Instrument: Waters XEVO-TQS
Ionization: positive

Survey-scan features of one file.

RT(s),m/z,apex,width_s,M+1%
555,361.130,1.8e6,41,-
555,364.971,1.2e6,25,-
555,198.909,1.2e6,22,-
555,158.319,8.3e5,25,-
555,432.122,7.7e5,28,-
558,247.052,1.8e6,41,-
558,305.116,1.7e6,89,-
558,157.871,1.2e6,44,-
561,119.265,1.3e6,60,-
564,465.921,1.8e6,16,-
564,337.188,1.8e6,70,-
564,165.426,1.5e6,41,-
564,430.073,1.0e6,22,-
567,395.442,2.6e6,286,-
567,305.180,1.5e6,44,-
567,408.309,1.1e6,22,-
571,359.338,1.8e6,35,-
571,178.614,1.6e6,22,-
571,466.049,1.1e6,51,-
574,333.155,2.5e6,47,-
574,465.729,1.5e6,66,-
574,492.870,1.5e6,63,-
574,395.634,1.5e6,70,-
574,279.445,1.3e6,47,-
574,500.871,1.3e6,25,-
574,465.793,1.3e6,19,-
574,493.190,1.2e6,51,-
577,465.985,1.5e6,44,-
577,337.060,1.4e6,47,-
577,358.569,1.3e6,47,-
577,161.841,1.3e6,25,-
577,347.815,1.2e6,16,-
577,492.998,1.0e6,22,-
580,395.058,3.7e6,73,-
580,303.772,2.2e6,114,-
580,359.146,2.0e6,114,-
580,423.160,1.4e6,82,-
580,158.063,1.3e6,51,-
580,361.194,1.3e6,32,-
580,179.318,1.3e6,47,-
580,359.274,1.1e6,35,-
583,396.402,2.1e6,25,-
583,432.058,1.6e6,28,-
583,395.954,1.4e6,60,-
586,358.697,1.5e6,79,-
586,182.071,1.3e6,19,-
586,198.653,1.0e6,28,-
590,395.250,3.6e6,169,-
590,347.943,1.9e6,38,-
590,304.796,1.6e6,35,-
590,395.698,1.4e6,47,-
590,395.762,1.4e6,54,-
593,422.328,3.0e6,114,-
593,422.520,2.0e6,25,-
593,423.096,1.6e6,70,-
593,466.113,1.5e6,70,-
593,429.945,1.3e6,51,-
593,157.807,1.3e6,38,-
593,422.584,1.3e6,28,-
593,408.181,1.1e6,51,-
596,422.776,1.6e6,60,-
596,466.241,1.5e6,114,-
596,361.450,1.1e6,22,-
599,421.688,3.4e6,25,-
599,198.973,1.5e6,19,-
599,181.943,1.5e6,41,-
599,422.904,1.3e6,108,-
599,305.244,1.2e6,28,-
599,304.924,1.1e6,38,-
602,422.392,2.9e6,308,-
602,161.649,2.0e6,32,-
602,358.633,1.7e6,101,-
602,421.496,1.4e6,19,-
602,343.910,1.3e6,70,-
602,506.120,1.3e6,22,-
602,407.861,1.1e6,22,-
602,337.124,1.0e6,28,-
602,492.678,8.5e5,41,-
605,492.934,1.5e6,73,-
605,519.818,1.5e6,28,-
605,199.037,1.2e6,44,-
605,465.857,1.1e6,47,-
609,394.546,2.5e6,25,-
609,166.962,2.2e6,19,-
609,396.146,1.2e6,98,-
609,493.062,1.1e6,25,-
609,493.382,1.1e6,28,-
609,246.860,9.9e5,22,-
609,564.434,9.8e5,25,-
612,359.274,1.6e6,63,-
612,310.109,1.0e6,22,-
612,408.437,9.6e5,57,-
612,457.343,9.3e5,19,-
615,422.008,4.0e6,120,-
615,465.793,1.8e6,41,-
615,305.180,1.1e6,28,-
615,371.052,1.1e6,25,-
615,161.969,1.0e6,22,-
615,119.201,9.9e5,44,-
615,157.871,9.1e5,35,-
615,157.999,8.9e5,25,-
618,358.953,1.9e6,204,-
618,304.668,1.6e6,123,-
618,336.996,1.6e6,38,-
618,395.826,1.6e6,47,-
618,178.614,1.3e6,38,-
618,366.955,1.1e6,41,-
618,278.549,1.1e6,16,-
618,396.338,1.0e6,25,-
621,359.914,2.9e6,28,-
621,361.002,1.7e6,70,-
621,304.860,1.3e6,79,-
621,371.180,1.0e6,38,-
624,394.610,2.7e6,185,-
624,395.570,1.9e6,120,-
624,360.746,1.8e6,54,-
624,407.669,1.4e6,22,-
624,331.683,1.4e6,44,-
624,347.815,1.1e6,35,-
624,359.722,1.1e6,35,-
624,138.857,9.2e5,19,-
628,361.194,1.6e6,35,-
628,409.077,1.1e6,57,-
631,119.073,2.1e6,79,-
631,466.113,1.8e6,54,-
631,366.827,1.7e6,35,-
631,396.210,1.6e6,70,-
631,421.560,1.6e6,175,-
631,333.603,1.4e6,57,-
631,432.186,1.3e6,22,-
634,360.810,1.5e6,54,-
637,347.751,1.8e6,32,-
640,394.994,4.1e6,155,-
640,421.624,3.0e6,159,-
640,493.190,1.4e6,16,-
640,422.968,1.3e6,63,-
640,354.088,1.0e6,51,-
643,359.082,1.7e6,114,-
643,493.318,1.3e6,38,-
643,396.402,1.2e6,38,-
647,394.674,2.9e6,190,-
647,367.083,1.9e6,32,-
647,396.082,1.7e6,85,-
647,119.009,1.3e6,35,-
647,422.840,1.0e6,28,-
647,370.028,9.3e5,32,-
650,564.370,1.5e6,28,-
653,395.954,2.4e6,22,-
653,564.178,1.4e6,38,-
653,395.634,1.3e6,22,-
653,358.569,1.2e6,41,-
656,359.018,1.8e6,89,-
656,336.932,1.3e6,47,-
656,367.852,1.1e6,32,-
659,361.322,1.7e6,57,-
659,366.699,1.4e6,22,-
659,305.116,1.3e6,44,-
659,305.244,1.1e6,28,-
659,488.197,1.0e6,25,-
659,346.086,1.0e6,19,-
662,358.697,1.7e6,70,-
662,279.381,1.6e6,147,-
666,423.288,1.6e6,19,-
666,302.107,1.3e6,32,-
666,125.028,1.3e6,25,-
666,423.160,1.2e6,28,-
666,396.018,1.1e6,49,-
666,408.181,1.0e6,35,-
669,333.475,2.0e6,166,-
669,124.387,1.5e6,41,-
669,162.097,1.5e6,28,-
669,304.732,1.4e6,28,-
672,162.161,1.5e6,66,-
672,164.850,1.4e6,96,-
672,161.841,1.3e6,16,-
672,359.722,1.0e6,22,-
672,150.253,1.0e6,19,-
675,303.964,3.8e6,42,-
675,124.195,2.9e6,194,-
675,165.170,2.0e6,118,-
675,360.938,1.7e6,115,-
675,165.234,1.7e6,80,-
675,161.969,1.7e6,175,-
675,395.826,1.5e6,22,-
675,247.180,1.5e6,28,-
675,395.890,1.3e6,117,-
675,145.131,1.0e6,38,-
678,421.752,3.4e6,106,-
678,178.934,2.6e6,52,-
678,178.998,2.6e6,115,-
678,165.042,1.9e6,71,-
678,361.386,1.6e6,77,-
678,337.060,1.5e6,25,-
678,305.180,1.3e6,51,-
678,279.445,1.2e6,25,-
678,183.288,9.5e5,22,-
681,182.199,1.5e6,80,-
681,135.975,1.4e6,32,-
681,165.298,1.3e6,47,-
681,179.382,1.2e6,36,-
681,359.210,1.1e6,49,-
685,178.806,2.8e6,178,-
685,179.318,2.8e6,83,-
685,298.202,2.7e6,83,-
685,333.347,2.4e6,57,-
685,124.323,2.2e6,128,-
685,140.969,2.1e6,68,-
685,164.722,1.6e6,61,-
685,178.550,1.6e6,42,-
685,336.996,1.5e6,52,-
685,431.930,1.5e6,76,-
685,119.137,1.4e6,47,-
685,119.201,1.4e6,45,-
685,162.033,1.3e6,63,-
688,348.007,5.1e6,99,-
688,157.615,4.4e6,102,-
688,124.067,3.6e6,96,-
688,347.623,3.5e6,39,-
688,179.254,2.9e6,33,-
688,178.870,2.6e6,137,-
688,141.097,2.4e6,77,-
688,139.433,2.0e6,124,-
688,164.145,1.5e6,19,-
688,339.045,1.3e6,23,-
688,149.932,1.2e6,32,-
691,348.071,6.3e6,26,-
691,347.751,5.3e6,87,-
691,347.879,5.0e6,96,-
691,347.687,4.8e6,36,-
691,347.943,4.5e6,99,-
691,348.263,4.2e6,55,-
691,348.391,3.7e6,20,-
691,348.327,3.7e6,39,-
691,347.495,3.6e6,20,-
691,179.190,2.7e6,118,-
691,158.383,2.0e6,128,-
691,144.811,1.6e6,45,-
691,297.434,1.4e6,39,-
691,150.060,1.3e6,33,-
691,140.521,1.1e6,16,-
694,348.135,4.5e6,83,-
694,348.199,3.9e6,124,-
694,347.559,3.2e6,96,-
694,199.997,2.4e6,109,-
694,200.061,2.2e6,121,-
694,255.822,1.9e6,64,-
694,141.738,1.5e6,33,-
694,118.881,1.4e6,36,-
697,138.921,3.8e6,93,-
697,139.305,2.7e6,26,-
697,200.125,2.5e6,83,-
697,200.189,2.5e6,58,-
697,298.266,2.3e6,77,-
697,199.805,2.2e6,118,-
697,141.225,2.2e6,83,-
697,141.033,2.1e6,87,-
697,213.954,1.8e6,58,-
697,414.902,1.8e6,26,-
697,181.879,1.8e6,118,-
697,255.630,1.8e6,52,-
697,304.988,1.8e6,197,-
697,333.539,1.4e6,99,-
697,181.815,1.3e6,55,-
697,422.968,1.2e6,58,-
697,304.796,1.1e6,20,-
697,140.585,1.0e6,64,-
697,336.804,1.0e6,30,-
701,181.367,6.2e6,96,-
701,157.551,4.3e6,55,-
701,199.037,4.2e6,77,-
701,97.945,3.8e6,68,-
701,298.074,3.4e6,93,-
701,179.062,2.8e6,109,-
701,256.847,2.6e6,58,-
701,422.520,2.5e6,36,-
701,141.161,2.4e6,90,-
701,98.330,2.2e6,58,-
701,157.487,1.9e6,45,-
701,358.825,1.8e6,45,-
701,395.570,1.2e6,45,-
701,338.597,1.0e6,30,-
701,432.186,9.7e5,23,-
705,139.177,3.9e6,42,-
705,198.717,3.5e6,80,-
705,98.202,3.3e6,102,-
705,98.074,3.2e6,106,-
705,97.881,3.1e6,109,-
705,140.649,2.3e6,71,-
705,256.655,2.3e6,61,-
705,140.457,2.2e6,80,-
705,255.886,2.2e6,30,-
705,123.619,2.0e6,52,-
705,199.677,1.9e6,93,-
705,348.583,1.6e6,33,-
705,359.082,1.4e6,33,-
705,199.421,1.4e6,36,-
705,466.113,1.4e6,36,-
705,161.905,1.4e6,45,-
705,118.945,1.3e6,14,-
705,331.683,1.2e6,19,-
708,158.191,6.1e6,102,-
708,198.973,4.4e6,96,-
708,198.909,3.8e6,109,-
708,158.319,3.6e6,102,-
708,297.818,3.5e6,77,-
708,304.540,3.2e6,283,-
708,198.653,3.2e6,61,-
708,297.626,3.0e6,74,-
708,297.882,3.0e6,61,-
708,97.753,2.8e6,80,-
708,97.689,2.7e6,74,-
708,119.265,2.0e6,58,-
708,180.471,1.8e6,109,-
708,161.649,1.6e6,55,-
708,255.566,1.5e6,38,-
708,181.751,1.4e6,19,-
708,247.116,1.3e6,36,-
708,256.270,1.3e6,26,-
711,158.127,6.0e6,96,-
711,98.009,4.1e6,74,-
711,199.229,3.8e6,71,-
711,214.082,3.7e6,20,-
711,298.010,3.5e6,49,-
711,138.728,3.3e6,87,-
711,179.126,3.2e6,102,-
711,305.180,1.4e6,35,-
711,247.052,1.2e6,39,-
714,157.935,5.9e6,87,-
714,139.049,3.9e6,80,-
714,199.165,3.9e6,90,-
714,139.241,3.9e6,71,-
714,256.014,2.8e6,58,-
714,140.777,2.8e6,80,-
714,97.561,2.5e6,45,-
714,255.950,2.5e6,49,-
714,257.103,2.2e6,71,-
714,256.718,2.1e6,93,-
714,256.526,1.8e6,45,-
714,162.033,1.8e6,25,-
714,202.110,1.6e6,30,-
714,162.097,1.4e6,32,-
717,180.599,7.7e6,137,-
717,157.743,6.0e6,68,-
717,157.807,5.6e6,80,-
717,98.138,4.0e6,68,-
717,297.690,3.5e6,61,-
717,97.817,3.5e6,83,-
717,199.293,3.5e6,74,-
717,297.946,3.2e6,93,-
717,198.781,3.2e6,118,-
717,297.562,2.9e6,80,-
717,256.911,2.9e6,58,-
717,198.589,2.5e6,77,-
717,140.713,2.3e6,77,-
717,164.978,2.0e6,112,-
717,304.668,1.5e6,77,-
717,304.924,1.2e6,30,-
717,338.981,1.1e6,22,-
720,139.113,3.8e6,96,-
720,138.792,3.2e6,112,-
720,97.625,2.9e6,140,-
720,360.298,2.1e6,92,-
720,199.741,2.0e6,102,-
720,180.151,1.5e6,19,-
724,140.393,6.4e6,71,-
724,140.905,2.3e6,96,-
724,181.943,2.1e6,128,-
724,256.590,2.0e6,83,-
724,182.135,1.9e6,99,-
724,256.462,1.7e6,52,-
724,118.945,1.4e6,28,-
727,138.664,3.5e6,77,-
727,298.138,2.7e6,102,-
727,200.253,2.3e6,121,-
727,297.498,2.2e6,80,-
727,139.369,1.9e6,99,-
727,256.142,1.8e6,83,-
727,199.613,1.5e6,64,-
727,182.327,1.2e6,25,-
727,492.998,1.2e6,19,-
730,182.007,3.9e6,19,-
730,138.985,3.8e6,74,-
730,422.456,2.3e6,77,-
730,256.975,2.3e6,71,-
730,256.783,2.0e6,77,-
730,136.296,2.0e6,55,-
730,182.263,1.9e6,124,-
730,305.244,1.7e6,57,-
730,305.372,1.5e6,49,-
730,256.206,1.5e6,80,-
730,143.786,1.5e6,22,-
733,158.063,7.0e6,106,-
733,157.999,6.3e6,121,-
733,180.535,5.2e6,153,-
733,157.871,5.2e6,99,-
733,158.255,4.3e6,121,-
733,138.857,3.8e6,64,-
733,199.101,3.4e6,99,-
733,178.678,2.3e6,106,-
733,298.330,2.1e6,68,-
